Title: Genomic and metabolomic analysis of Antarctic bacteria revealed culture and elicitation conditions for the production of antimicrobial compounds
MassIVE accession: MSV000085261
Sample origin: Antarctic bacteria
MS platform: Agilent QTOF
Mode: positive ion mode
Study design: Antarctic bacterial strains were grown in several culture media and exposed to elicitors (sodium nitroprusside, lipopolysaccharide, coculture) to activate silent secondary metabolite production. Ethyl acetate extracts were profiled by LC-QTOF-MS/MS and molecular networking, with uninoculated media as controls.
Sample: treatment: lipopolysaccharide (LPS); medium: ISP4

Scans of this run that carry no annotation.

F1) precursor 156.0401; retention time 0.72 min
56.9635:100
51.0207:32
75.0200:17
139.9014:12
55.9336:8
102.0444:6

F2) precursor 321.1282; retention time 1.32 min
57.9314:100
103.0565:98
55.0587:66
75.0258:58
123.0225:48
130.0734:22
240.8397:19
168.0994:18
166.0747:18
115.0432:9

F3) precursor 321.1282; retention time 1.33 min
103.0584:100
105.0789:54
141.0834:38
98.1002:30
83.0558:29
133.0587:29
55.9349:26
72.0718:26
51.9437:23
72.0839:22
67.0610:17
117.0636:17
58.0653:16
118.0727:15
55.0212:4

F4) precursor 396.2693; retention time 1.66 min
121.1002:100
69.0698:74
77.0363:69
68.9962:62
205.0892:61
71.0461:51
95.0808:43
212.0869:37
55.0503:36
204.0810:33
191.0442:27
242.0900:27
127.0576:20
223.1216:20
191.1063:17
219.1031:6

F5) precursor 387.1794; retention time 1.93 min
105.0581:100
79.0456:36
77.0304:32
103.0433:17
106.0619:8
80.0483:6
91.0450:5
78.0328:4
51.0171:2
104.0463:2
66.0399:2
53.0322:2
92.0439:2
65.0296:1
54.9138:1

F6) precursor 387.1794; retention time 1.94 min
105.0593:100
77.0303:53
79.0456:49
103.0422:17
106.0593:9
78.0319:6
91.0430:6
65.0312:5
104.0460:4
80.0459:2
86.0232:2
51.0168:2
93.0591:2
89.0279:1
102.0313:1

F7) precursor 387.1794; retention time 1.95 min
105.0584:100
79.0449:49
77.0297:42
103.0428:21
106.0622:10
91.0441:6
80.0493:5
104.0486:3
78.0316:2
85.0168:2
65.0310:1
69.0253:1
66.0333:1

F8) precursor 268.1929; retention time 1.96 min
167.0548:100
168.0620:57
80.0390:53
77.0295:52
118.0514:48
91.0436:39
65.0307:32
128.0469:30
66.0389:25
117.0463:22
166.0484:21
182.0762:20
183.0666:19
92.0374:18
93.0456:14
57.0629:12
107.0439:12
91.0299:11
51.0165:11
156.0628:11
155.0519:10
143.0559:10
106.0522:8
115.0379:8
139.0354:8
105.0563:8
169.0627:8
140.0454:8
157.0614:8
79.0501:7
129.0533:6
104.0383:6
127.0384:6
67.0306:5
53.0327:5
132.0492:5

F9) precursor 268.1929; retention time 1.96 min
167.0537:100
91.0436:70
77.0290:49
118.0524:49
168.0616:47
80.0401:43
66.0371:32
107.0503:30
140.0413:28
93.0452:26
128.0464:26
78.0314:22
117.0440:21
169.0643:16
129.0529:15
65.0313:13
182.0684:11
166.0451:11
51.0164:10
106.0511:9
115.0443:9
132.0464:8
142.0557:8
182.0822:8
139.0358:8
183.0761:7
152.0383:7
67.0314:7
154.0475:7
64.0216:7
92.0378:7
104.0388:6
181.0517:6
81.0495:6
156.0653:6
92.0481:6

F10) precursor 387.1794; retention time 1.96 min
105.0585:100
77.0299:60
79.0447:41
103.0414:21
106.0601:8
91.0430:6
51.0162:6
78.0313:5
104.0457:5
80.0479:5
65.0313:3
57.0273:3
83.0446:2
167.0541:1
57.0143:1

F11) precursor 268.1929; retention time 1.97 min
91.0442:100
167.0551:85
168.0627:76
77.0302:76
80.0410:75
65.0323:63
118.0553:54
166.0485:50
107.0499:36
93.0464:32
169.0694:30
51.0157:29
128.0441:28
92.0382:25
53.0314:24
155.0473:22
117.0450:22
183.0676:19
139.0419:19
108.0485:18
156.0610:16
115.0422:16
104.0361:15
79.0431:15
66.0426:13
78.0340:12
129.0480:11
184.0743:10
140.0378:10
182.0739:9
141.0519:8
119.0460:8
58.9467:7
90.0228:5
106.0518:5
90.0391:5

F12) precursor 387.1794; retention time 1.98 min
105.0577:100
79.0449:49
77.0298:46
103.0431:22
91.0441:6
65.0308:6
106.0601:5
78.0353:3
80.0501:3
69.0245:2
53.0322:2
104.0461:2
71.0392:2
51.0168:2
67.0489:1
92.0444:1
93.0599:1
119.0371:1
81.0222:1
66.0375:1

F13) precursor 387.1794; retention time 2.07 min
105.0577:100
77.0295:39
79.0453:33
103.0422:25
106.0602:6
91.0439:6
80.0476:4
104.0424:2
53.0292:2
51.0166:1
65.0311:1

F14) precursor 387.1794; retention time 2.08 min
105.0584:100
77.0303:38
79.0453:34
103.0414:20
106.0603:10
91.0434:7
51.0164:4
65.0298:3
53.0308:2
80.0503:2
78.0312:2
104.0452:1
119.0345:1
55.0474:1
107.0649:1

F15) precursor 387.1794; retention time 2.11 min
105.0583:100
79.0450:45
77.0297:41
103.0422:25
65.0319:10
91.0452:8
106.0624:5
51.0168:4
121.0435:3
81.0217:3
58.0563:2
104.0475:2
80.0508:1
55.0521:1
82.0236:1
78.0306:1

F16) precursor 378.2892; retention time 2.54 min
167.0721:100
168.0788:41
184.0985:40
55.0535:34
93.0569:18
183.0887:16
107.0583:15
92.0468:9
185.1032:8
195.0926:8
117.0413:6
169.0788:6
119.0597:5
80.0488:5
157.0812:4
118.0510:4
81.0565:4
196.0937:4
65.0393:3
210.0980:3
108.0649:3
141.0728:3
166.0620:3
115.0494:2
253.9666:2
58.0638:2
170.0890:2
90.0307:2
182.1003:2
94.0644:2
77.0366:2
143.0662:2
170.0714:2
218.0859:2
158.0880:2
212.1180:2

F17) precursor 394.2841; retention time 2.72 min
93.0470:100
107.0480:82
184.0795:81
183.0730:63
55.0482:51
92.0389:51
134.0331:41
108.0570:35
65.0318:31
185.0809:25
167.0529:25
80.0398:24
168.0557:23
120.0672:21
106.0412:19
166.0486:19
94.0472:17
182.0647:15
156.0611:13
57.0623:12
129.0538:12
135.0735:12
181.0612:10
169.0607:9
143.0523:8
169.0725:8
196.0402:8
77.0277:8
119.0538:8
133.0248:7
118.0470:7
257.0618:7
299.7278:7
81.0480:7
128.0303:6
140.0408:6

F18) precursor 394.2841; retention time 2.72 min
184.0779:100
183.0732:76
93.0472:61
107.0488:60
55.0494:48
134.0349:28
65.0324:26
166.0475:22
167.0542:21
168.0609:19
92.0421:17
169.0704:16
133.0264:15
185.0816:15
118.0393:14
66.0388:12
81.0471:12
108.0552:9
120.0677:9
170.0728:9
94.0476:8
117.0552:8
80.0424:8
106.0371:8
128.0479:7
211.0633:7
106.0202:7
77.0314:6
135.0361:6
182.0705:6
154.0425:6
157.0742:6
156.0611:6
144.0661:6
121.0661:5
51.0169:4

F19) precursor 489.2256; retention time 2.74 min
105.0692:100
79.0521:20
91.0525:13
77.0383:11
103.0543:9
106.0715:5
119.0470:4
105.0232:3
93.0689:3
104.0566:2
78.0394:2
65.0392:2
161.0585:2
89.0415:2
168.0741:2
221.1028:1
143.0852:1
131.0580:1
83.0453:1
120.0480:1
207.0932:1
149.0409:1
233.1552:1
154.0657:1

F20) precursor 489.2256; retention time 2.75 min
105.0693:100
79.0529:17
106.0712:12
77.0370:10
119.0504:9
103.0533:8
91.0529:8
85.0265:2
145.0600:2
57.0340:2
183.0920:2
65.0358:2
141.0724:1
93.0650:1
71.0485:1
167.0674:1
147.0953:1
51.0235:1
107.0545:1
194.0931:1
458.4340:1
210.0979:1
176.0514:1
53.0370:1
55.0528:1

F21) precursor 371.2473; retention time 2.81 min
339.1844:100
340.1872:30
184.1106:16
158.0929:8
182.0964:8
157.0879:8
325.1636:6
198.1241:3
341.1948:3
326.1778:2
156.0794:2
168.0853:1
167.0699:1
159.0984:1
355.2191:1
185.1112:1

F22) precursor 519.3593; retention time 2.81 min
174.1271:100
132.0793:73
118.0643:37
159.1021:23
158.0946:17
145.0881:16
144.0800:15
175.1297:12
133.0814:11
146.0942:9
117.0593:6
130.0632:6
91.0526:5
131.0724:5
106.0640:5
160.1126:4
77.0385:3
57.0703:3
119.0680:3
142.0768:3
171.0991:2
134.0967:2
94.0610:2
331.1667:2
81.0678:2
103.0498:2
88.0186:2
199.1186:2
184.1113:1
120.0772:1
55.0529:1
198.1240:1
157.0994:1
200.0479:1
147.1008:1
134.0591:1

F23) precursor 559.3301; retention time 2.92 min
221.1053:100
204.0812:37
205.0854:25
119.0477:23
222.1094:19
105.0673:18
233.1078:18
247.1231:18
219.0903:16
234.1125:16
220.0964:15
194.0935:12
235.1240:11
214.1605:11
143.0611:10
193.0846:10
248.1234:10
106.0705:9
91.0545:9
261.1368:7
206.0904:7
130.0634:7
208.0982:6
131.0837:6
249.1314:6
199.1345:6
262.1380:6
342.2061:5
223.1092:5
57.0695:5
245.1034:5
178.0720:5
157.0851:4
117.0554:4
305.1997:4
358.2346:4

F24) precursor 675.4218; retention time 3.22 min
264.1104:100
529.3279:86
57.0680:82
135.0783:75
119.0880:71
351.1614:69
145.0937:66
337.1577:64
199.0823:60
133.0967:59
224.1250:52
69.0300:41
67.0509:41
388.2533:39
247.0916:35
339.1684:33
481.1488:32
298.1244:29
164.0467:29
212.1374:29
326.1512:25
83.0497:25
161.0886:24
440.3142:23
169.0855:21
479.2057:21
529.2878:20
511.2908:19
675.4221:18
240.0790:18
533.3047:16
563.2944:12
376.8846:4

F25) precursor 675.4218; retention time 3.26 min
91.0518:100
57.0673:72
121.0621:65
85.0276:58
69.0359:43
60.0459:42
440.3083:41
57.0304:37
184.1034:34
106.0726:33
288.1145:33
379.1098:32
67.0499:29
130.0798:29
133.1014:26
242.2770:24
111.0383:24
174.1258:23
134.0939:21
495.2960:21
525.3528:21
212.1373:17
209.1019:16
264.1362:15
132.0755:12
371.2538:11
57.0876:3
